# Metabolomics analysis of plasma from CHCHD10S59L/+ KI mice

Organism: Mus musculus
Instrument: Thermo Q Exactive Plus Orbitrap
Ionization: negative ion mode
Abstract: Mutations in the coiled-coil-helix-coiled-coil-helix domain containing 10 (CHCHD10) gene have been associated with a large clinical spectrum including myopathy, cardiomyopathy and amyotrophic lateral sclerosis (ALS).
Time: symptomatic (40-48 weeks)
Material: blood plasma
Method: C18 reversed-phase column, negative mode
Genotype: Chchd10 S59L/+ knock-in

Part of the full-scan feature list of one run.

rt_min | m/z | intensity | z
4.38 | 118.932 | 8.9e4 | -
4.39 | 145.929 | 5.6e4 | -
4.41 | 111.019 | 1.7e5 | -
4.41 | 146.960 | 2.0e5 | -
4.46 | 90.932 | 2.3e5 | -
4.47 | 111.019 | 1.5e5 | -
4.48 | 118.932 | 7.9e4 | -
4.49 | 113.925 | 1.9e5 | -
4.49 | 117.018 | 1.9e5 | -
4.54 | 113.925 | 2.0e5 | -
4.56 | 118.932 | 8.0e4 | -
4.61 | 171.834 | 9.1e4 | -
4.64 | 113.925 | 2.1e5 | -
4.66 | 308.099 | 2.1e5 | -
4.67 | 113.925 | 2.1e5 | -
4.67 | 118.926 | 2.6e5 | -
4.67 | 257.819 | 1.1e5 | -
4.68 | 118.931 | 7.8e4 | -
4.69 | 116.940 | 6.6e4 | -
4.70 | 146.960 | 2.0e5 | -
4.72 | 113.925 | 2.3e5 | -
4.73 | 215.886 | 6.2e4 | -
4.75 | 145.929 | 6.5e4 | -
4.75 | 118.931 | 9.6e4 | -
4.77 | 111.019 | 1.7e5 | -
4.78 | 117.918 | 1.5e5 | -
4.78 | 118.932 | 9.6e4 | -
4.79 | 156.894 | 1.2e5 | -
4.80 | 387.115 | 2.4e5 | -
4.80 | 341.109 | 6.8e4 | -
4.82 | 145.929 | 5.5e4 | -
4.83 | 118.932 | 8.1e4 | -
4.83 | 165.843 | 5.8e4 | -
4.86 | 118.932 | 1.0e5 | -
4.88 | 176.826 | 1.0e5 | -
4.92 | 132.867 | 2.4e5 | -
4.93 | 255.822 | 1.1e5 | -
4.93 | 189.870 | 1.1e5 | -
4.96 | 123.901 | 1.7e5 | -
4.98 | 161.849 | 1.5e5 | -
4.98 | 213.889 | 7.5e4 | -
5.02 | 116.034 | 5.4e4 | -
5.04 | 118.932 | 8.0e4 | -
5.04 | 287.908 | 7.7e4 | -
5.06 | 208.931 | 6.2e4 | -
5.06 | 185.012 | 5.4e4 | -
5.06 | 118.932 | 9.3e4 | -
5.08 | 118.926 | 2.9e5 | -
5.10 | 145.929 | 5.8e4 | -
5.12 | 118.932 | 9.6e4 | -
5.13 | 117.918 | 1.6e5 | -
5.15 | 90.932 | 2.2e5 | -
5.19 | 162.838 | 1.7e5 | -
5.19 | 160.841 | 1.9e5 | -
5.19 | 126.880 | 8.5e4 | -
5.20 | 159.859 | 2.5e5 | -
5.20 | 209.833 | 2.4e5 | -
5.20 | 117.918 | 1.8e5 | -
5.22 | 118.931 | 9.4e4 | -
5.25 | 118.932 | 1.0e5 | -
5.28 | 146.960 | 2.6e5 | -
5.28 | 179.841 | 5.8e4 | -
5.31 | 87.924 | 9.8e4 | -
5.31 | 103.039 | 1.9e5 | -
5.32 | 153.868 | 7.1e4 | -
5.32 | 118.932 | 1.1e5 | -
5.33 | 145.929 | 5.9e4 | -
5.35 | 267.848 | 6.8e4 | -
5.36 | 171.834 | 9.0e4 | -
5.41 | 118.932 | 9.4e4 | -
5.42 | 265.851 | 9.1e4 | -
5.43 | 221.842 | 1.1e5 | -
5.43 | 124.890 | 1.4e5 | -
5.43 | 219.862 | 1.1e5 | -
5.44 | 118.932 | 8.7e4 | -
5.46 | 118.932 | 9.8e4 | -
5.50 | 117.918 | 1.8e5 | -
5.52 | 92.928 | 9.2e4 | -
5.53 | 117.018 | 2.4e5 | -
5.54 | 118.932 | 1.0e5 | -
5.55 | 103.039 | 1.7e5 | -
5.56 | 145.929 | 7.1e4 | -
5.56 | 140.867 | 6.0e4 | -
5.58 | 90.932 | 2.2e5 | -
5.58 | 219.845 | 1.6e5 | -
5.60 | 163.846 | 1.5e5 | -
5.65 | 146.960 | 2.6e5 | -
5.66 | 117.018 | 2.2e5 | -
5.68 | 118.932 | 1.0e5 | -
5.72 | 141.867 | 7.0e4 | -
5.73 | 117.918 | 1.9e5 | -
5.73 | 127.869 | 1.2e5 | -
5.73 | 118.932 | 1.1e5 | -
5.73 | 175.060 | 8.9e4 | -
5.73 | 187.873 | 1.7e5 | -
5.74 | 116.940 | 6.3e4 | -
5.77 | 145.929 | 5.8e4 | -
5.77 | 92.928 | 1.0e5 | -
5.78 | 173.831 | 8.7e4 | -
5.78 | 229.039 | 8.7e4 | -
